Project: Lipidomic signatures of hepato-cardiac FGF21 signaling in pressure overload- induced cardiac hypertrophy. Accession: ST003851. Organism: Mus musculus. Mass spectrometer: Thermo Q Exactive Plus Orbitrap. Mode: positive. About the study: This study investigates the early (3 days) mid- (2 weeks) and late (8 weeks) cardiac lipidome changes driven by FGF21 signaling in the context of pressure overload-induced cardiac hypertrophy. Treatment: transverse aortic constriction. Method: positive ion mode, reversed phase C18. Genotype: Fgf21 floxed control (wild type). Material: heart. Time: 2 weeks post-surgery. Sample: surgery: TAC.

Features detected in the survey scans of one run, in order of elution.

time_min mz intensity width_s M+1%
8.83 760.259 2.1e5 11 -
8.83 759.588 1.9e5 9 -
8.83 279.158 1.9e5 33 -
8.83 460.281 1.8e5 11 -
8.83 399.769 1.4e5 8 -
8.85 190.270 1.4e6 13 -
8.85 780.586 1.1e6 11 49
8.85 190.268 6.6e5 13 -
8.85 1490.113 6.4e5 11 91
8.85 864.574 3.8e5 20 -
8.85 771.572 2.9e5 7 -
8.85 572.436 1.4e5 17 -
8.87 862.630 1.1e6 16 66
8.87 818.638 8.0e5 20 62
8.87 760.345 5.1e5 14 -
8.87 836.544 4.4e5 15 -
8.87 761.262 2.9e5 12 -
8.87 1168.830 2.3e5 12 102
8.87 415.211 1.7e5 24 -
8.87 424.487 1.5e5 12 -
8.87 172.189 9.6e4 9 -
8.90 820.585 1.7e6 12 51
8.90 886.631 3.5e5 6 -
8.90 163.075 2.4e5 27 -
8.90 368.424 2.1e5 30 -
8.90 760.894 2.0e5 11 -
8.93 743.580 3.1e5 10 -
8.93 346.310 1.4e5 10 -
8.96 806.606 6.7e5 14 -
8.96 766.574 2.9e5 6 -
8.96 239.148 1.6e5 29 -
8.98 769.592 3.8e5 15 -
8.98 756.591 3.1e5 8 -
9.00 832.580 1.1e6 11 44
9.00 814.532 7.6e5 28 -
9.00 196.248 4.0e5 7 -
9.00 196.368 2.6e5 5 -
9.00 196.246 2.2e5 12 -
9.00 196.379 2.1e5 9 -
9.00 194.080 2.1e5 11 -
9.03 751.564 2.2e5 9 -
9.07 778.577 1.0e6 15 58
9.07 651.502 9.5e5 6 -
9.07 732.590 9.0e5 13 49
9.07 202.775 8.7e5 11 -
9.07 652.514 8.5e5 12 -
9.07 202.772 5.2e5 11 -
9.07 809.837 4.4e5 11 -
9.07 200.619 2.4e5 14 -
9.07 199.615 1.5e5 6 -
9.09 200.498 7.1e5 14 -
9.09 200.372 7.1e5 14 -
9.09 200.502 5.6e5 12 -
9.09 200.500 4.8e5 15 -
9.09 200.495 3.6e5 15 -
9.09 200.625 2.9e5 12 -
9.09 226.120 2.8e5 31 -
9.09 200.621 2.4e5 14 -
9.11 200.375 1.1e6 14 -
9.11 652.493 6.1e5 9 -
9.11 200.623 2.5e5 11 -
9.12 869.657 6.6e5 23 -
9.14 815.536 4.3e5 25 -
9.14 879.635 4.0e5 19 68
9.14 653.513 3.9e5 17 -
9.14 893.652 3.8e5 8 -
9.14 789.564 2.9e5 18 -
9.14 868.629 2.2e5 16 -
9.14 199.616 2.0e5 14 -
9.15 894.676 1.2e6 14 -
9.15 907.689 5.2e5 10 -
9.15 811.354 3.6e5 9 -
9.17 868.652 1.0e6 22 -
9.17 198.263 5.8e5 13 -
9.17 793.282 3.8e5 17 -
9.17 198.261 3.8e5 16 -
9.17 791.817 3.6e5 12 -
9.18 652.503 7.1e5 9 47
9.18 579.534 3.8e5 11 -
9.18 772.614 1.9e5 16 -
9.21 846.634 6.7e5 16 62
9.21 895.677 3.9e5 19 -
9.21 203.534 2.5e5 8 -
9.21 205.861 1.7e5 10 -
9.21 203.532 1.5e5 9 -
9.21 203.664 1.4e5 7 -
9.23 743.579 2.9e5 9 -
9.23 205.863 1.5e5 8 -
9.27 702.543 8.1e5 10 -
9.27 538.538 1.7e5 12 -
9.30 862.630 1.8e6 13 47
9.30 776.560 1.7e6 11 -
9.30 738.543 1.5e6 11 50
9.30 1485.068 3.3e5 8 -
9.30 840.573 3.2e5 26 -
9.30 746.570 2.8e5 17 52
9.30 362.368 1.3e5 12 -
9.34 658.540 7.6e5 13 42
9.34 564.535 7.0e5 10 44
9.34 782.607 6.6e5 9 45
9.34 858.596 6.2e5 10 51
9.34 832.582 6.1e5 12 -
9.34 756.590 6.1e5 12 46
9.34 169.170 5.5e5 17 -
9.34 546.524 3.3e5 9 -
9.34 832.563 3.3e5 8 -
9.34 388.253 1.1e5 12 -
9.34 424.362 1.0e5 9 -
9.34 396.331 9.2e4 7 -
9.37 224.128 1.0e6 28 23
9.37 745.622 9.4e5 12 50
9.37 167.154 9.1e5 18 -
9.37 849.599 4.2e5 13 -
9.37 344.227 1.7e5 13 -
9.37 624.640 1.6e5 8 -
9.37 305.302 1.4e5 29 -
9.37 337.273 1.1e5 7 -
9.40 728.604 3.8e5 11 -
9.40 608.525 3.3e5 10 34
9.40 194.117 3.0e5 26 -
9.40 758.605 2.2e5 10 -
9.40 772.525 1.6e5 7 -
9.40 572.436 1.2e5 10 -
9.40 627.534 9.8e4 8 -
9.42 764.559 1.2e6 10 44
9.42 728.560 1.0e6 10 40
9.42 1478.110 1.8e5 7 88
9.42 528.410 1.6e5 10 -
9.42 228.195 1.2e5 10 -
9.43 184.180 1.2e5 26 -
9.43 168.157 1.0e5 11 -
9.43 196.133 9.4e4 11 -
9.45 808.620 3.8e5 12 -
9.45 526.431 1.2e5 24 -
9.45 180.102 9.2e4 27 -
9.46 785.874 5.4e5 13 -
9.46 786.838 4.3e5 4 -
9.46 836.543 3.0e5 14 -
9.46 199.615 1.5e5 16 -
9.46 169.086 1.0e5 11 -
9.46 183.101 8.7e4 26 -
9.48 196.774 1.3e6 10 -
9.48 764.523 2.5e5 18 67
9.48 468.389 1.5e5 11 -
9.48 196.523 1.4e5 9 -
9.49 724.530 3.3e5 4 -
9.49 743.540 3.1e5 12 -
9.49 816.573 2.6e5 21 -
9.49 729.521 2.5e5 11 -
9.49 578.522 2.3e5 18 -
9.49 866.590 2.3e5 11 -
9.49 197.025 1.2e5 10 -
9.51 196.771 5.6e5 12 -
9.51 787.320 4.4e5 10 -
9.51 785.602 2.7e5 9 -
9.51 771.577 2.2e5 8 -
9.53 167.154 7.8e5 12 -
9.53 756.555 5.3e5 14 77
9.53 802.570 4.0e5 12 73
9.53 688.526 2.5e5 15 -
9.53 1207.857 2.0e5 11 192
9.53 1437.071 1.5e5 10 -
9.53 222.112 1.2e5 22 -
9.53 256.263 8.3e4 37 -
9.56 1342.925 8.4e5 8 98
9.56 684.557 6.5e5 9 35
9.56 830.636 3.1e5 14 -
9.56 551.306 2.1e5 9 -
9.56 251.046 1.5e5 8 -
9.56 608.380 9.0e4 10 -
9.56 286.310 8.3e4 12 -
9.59 796.583 7.9e5 15 -
9.59 721.505 7.3e5 12 -
9.59 778.554 6.8e5 10 65
9.59 577.518 5.2e5 17 -
9.59 694.494 3.1e5 10 52
9.59 327.077 2.9e5 10 -
9.59 608.525 1.5e5 8 -
9.62 707.491 6.6e5 8 -
9.62 824.556 3.9e5 20 70
9.62 685.434 2.2e5 8 -
9.62 161.107 1.5e5 255 -
9.62 737.578 8.4e4 7 -
9.64 844.653 1.0e6 30 55
9.64 389.396 1.2e5 12 -
9.64 172.188 1.1e5 13 -
9.64 167.118 1.1e5 11 -
9.64 486.355 9.6e4 11 -
9.64 482.266 8.3e4 7 -
9.67 1486.080 5.7e5 11 109
9.67 624.640 2.4e5 18 37
9.67 870.598 2.4e5 7 -
9.70 167.154 9.2e5 15 -
9.70 799.600 1.5e5 6 -
9.70 297.242 1.2e5 17 -
9.72 791.538 7.4e5 26 -
9.72 714.544 3.3e5 14 -
9.72 538.538 2.4e5 53 -
9.72 844.636 1.9e5 21 -
9.72 194.499 9.4e4 12 -
9.72 230.247 8.2e4 13 -
9.74 798.598 4.7e5 13 45
9.74 857.663 3.4e5 15 -
9.74 732.609 1.9e5 17 -
9.74 827.625 1.6e5 14 -
9.74 169.086 1.1e5 13 -
9.74 502.315 7.0e4 5 -
9.75 792.587 4.9e5 18 63
9.75 776.616 4.3e5 13 -
9.75 750.544 4.3e5 13 -
9.75 777.617 3.8e5 9 -
9.75 742.574 2.9e5 13 -
9.75 628.500 2.8e5 13 36
9.75 194.374 2.8e5 13 -
9.75 628.782 2.8e5 6 59
9.75 754.568 2.0e5 24 -
9.75 531.900 1.9e5 9 98
9.75 194.497 1.8e5 13 -
9.75 194.371 1.6e5 13 -
9.75 732.589 1.6e5 13 -
9.75 194.495 1.3e5 14 -
9.77 764.561 1.8e6 12 44
9.77 784.584 7.9e5 19 -
9.77 537.535 7.5e5 49 -
9.77 906.669 4.9e5 17 53
9.77 855.638 3.8e5 13 55
9.77 830.567 3.6e5 46 -
9.77 869.652 3.2e5 13 -
9.77 783.634 2.4e5 10 -
9.77 631.566 2.4e5 17 -
9.77 800.613 1.9e5 11 -
9.80 883.688 2.4e5 10 68
9.80 341.304 2.2e5 17 -
9.80 769.250 2.1e5 11 -
9.80 358.367 9.7e4 17 -
9.81 869.673 1.7e6 13 47
9.81 731.606 5.4e5 21 -
9.81 192.262 4.2e5 9 -
9.81 874.632 3.9e5 13 46
9.81 192.260 1.7e5 10 -
9.81 194.501 1.3e5 10 -
9.81 201.773 1.3e5 10 -
9.81 175.123 1.2e5 280 -
9.81 352.305 7.9e4 16 -
9.83 759.574 1.1e6 66 -
9.83 747.565 2.5e5 14 -
9.83 767.854 1.8e5 9 -
9.83 181.122 9.7e4 25 -
9.85 856.661 1.2e6 13 -
9.85 758.606 7.7e5 17 51
9.85 1486.119 4.8e5 9 92
9.85 790.573 3.4e5 18 45
9.85 772.547 2.5e5 9 -
9.85 703.575 2.2e5 17 -
9.85 768.308 1.7e5 9 -
9.85 772.620 1.5e5 7 -
9.85 195.122 1.3e5 15 -
9.85 743.579 1.2e5 9 -
9.85 604.538 9.6e4 9 -
9.85 189.238 7.1e4 5 -
9.87 834.583 1.5e6 16 -
9.87 785.586 4.9e5 15 -
9.87 777.645 4.4e5 10 61
9.87 813.581 3.1e5 7 -
9.87 764.524 2.2e5 9 -
9.87 163.075 2.2e5 258 -
9.87 756.554 1.7e5 19 -
9.87 831.572 1.6e5 9 -
9.87 841.641 1.6e5 9 -
9.87 737.578 1.5e5 9 -
9.87 724.531 1.3e5 14 -
9.87 653.518 1.1e5 10 -
9.89 790.534 1.3e6 26 -
9.89 540.535 1.1e6 9 32
9.89 653.550 5.7e5 9 43
9.89 194.117 4.7e5 33 -
9.89 759.637 1.5e5 10 -
9.89 860.614 1.4e5 12 -
9.89 330.263 8.9e4 22 -
9.89 369.428 8.4e4 33 -
9.92 608.525 4.7e5 9 41
9.92 881.672 3.0e5 9 66
9.92 822.598 2.3e5 8 69
9.92 599.503 1.9e5 8 -
9.92 211.133 8.3e4 27 -
9.96 224.128 1.4e6 33 -
9.96 617.514 5.7e5 9 51
9.96 816.551 5.0e5 11 55
9.96 337.273 3.8e5 9 -
9.96 868.654 2.0e5 15 -
9.96 638.656 2.0e5 21 -
9.96 785.655 1.8e5 11 -
9.96 840.637 1.2e5 11 -
9.96 360.237 1.0e5 31 -
9.96 170.173 9.9e4 34 -
9.96 460.268 9.4e4 22 -
9.96 512.415 9.0e4 24 -
9.96 614.484 8.4e4 18 -
9.96 394.352 8.0e4 17 -
9.96 332.206 7.9e4 20 -
9.98 809.587 6.0e5 15 -
9.98 662.571 4.7e5 10 43
9.98 639.496 4.0e5 7 49
9.98 676.587 2.0e5 7 45
9.98 655.469 1.9e5 10 -
9.98 830.637 1.9e5 12 -
9.98 806.635 1.6e5 9 48
9.98 195.122 1.6e5 12 -
9.98 833.586 1.5e5 14 -
9.98 824.557 1.3e5 12 -
9.98 818.638 1.2e5 16 -
9.98 362.253 8.2e4 10 -
9.98 771.609 7.7e4 10 -
9.98 406.279 7.4e4 14 -
9.98 462.305 7.1e4 18 -
9.98 408.368 6.9e4 28 -
10.01 870.598 2.4e5 15 69
10.01 812.659 1.3e5 6 73
10.01 893.656 9.0e4 12 -
10.01 767.604 8.9e4 10 -
10.01 344.242 8.5e4 18 -
10.01 404.264 8.5e4 22 -
10.01 352.232 7.6e4 8 -
10.01 172.152 7.6e4 62 -
10.02 764.575 1.2e6 29 48
10.02 624.640 3.2e5 20 -
10.02 878.673 2.2e5 10 49
10.02 856.581 1.6e5 14 46
10.02 388.269 1.1e5 22 -
10.02 418.279 1.0e5 18 -
10.02 639.660 8.8e4 18 -
10.02 364.232 8.3e4 16 -
10.04 772.586 1.0e6 14 47
10.04 716.508 3.1e5 12 89
10.04 842.604 2.8e5 10 56
10.04 828.550 1.5e5 12 -
10.04 328.196 8.8e4 21 -
10.04 176.128 8.2e4 23 -
10.04 348.237 8.1e4 16 -
10.04 229.227 7.7e4 18 -
10.06 167.154 8.0e5 30 -
10.06 920.685 1.3e5 9 65
10.06 478.007 1.2e5 18 -
10.06 814.536 8.9e4 10 54
10.06 846.597 7.6e4 7 -
10.06 1432.006 7.4e4 10 102
10.07 884.613 2.3e5 9 49
10.07 833.658 1.2e5 30 -
10.07 596.609 8.6e4 20 -
10.07 432.295 8.3e4 18 -
10.07 378.248 7.7e4 10 -
10.07 334.222 7.3e4 14 -
10.10 766.574 3.2e5 24 55
10.10 802.644 2.0e5 10 -
10.10 227.127 6.8e4 29 -
10.12 766.536 1.1e6 14 40
10.12 858.597 7.6e5 12 48
10.12 846.636 4.5e5 18 43
10.12 728.560 2.1e5 15 -
10.12 858.577 9.5e4 11 -
10.12 195.138 8.3e4 22 -
10.16 790.610 1.9e6 17 -
10.16 862.613 1.4e6 16 60
10.16 714.544 1.0e6 13 44
10.16 625.644 1.3e5 27 -
10.16 874.571 1.0e5 9 -
10.16 1458.090 9.2e4 6 -
10.16 300.144 8.6e4 19 -
10.18 896.675 1.7e5 13 -
10.18 798.599 8.2e4 13 -
10.18 165.091 7.8e4 22 -
10.18 732.592 7.3e4 17 -
10.20 831.659 5.6e5 15 50
10.20 825.601 7.7e4 8 -
10.21 791.613 9.7e5 16 30
10.21 880.653 1.5e5 16 -
10.21 493.338 1.3e5 19 -
10.21 782.510 1.1e5 8 -
10.21 210.196 9.2e4 187 -
10.21 606.420 8.3e4 12 -
10.21 267.159 8.1e4 11 -
10.23 797.652 1.5e6 13 52
10.23 822.636 1.3e6 17 53
10.23 894.669 6.8e5 23 62
10.23 845.672 6.4e5 13 57
10.23 831.641 3.1e5 7 -
10.23 1464.133 2.7e5 11 112
10.23 758.545 1.9e5 8 -
10.23 889.650 1.5e5 13 -
10.23 740.560 1.3e5 15 -
10.23 894.647 1.2e5 17 58
10.23 985.670 1.1e5 18 159
10.23 728.596 9.2e4 10 -
10.23 750.544 7.4e4 11 -
10.23 197.142 7.4e4 8 -
10.23 197.140 7.2e4 6 -
10.23 706.539 7.0e4 15 -
10.23 226.120 6.9e4 14 -
10.26 811.587 6.6e5 14 -
10.26 1496.100 2.8e5 11 100
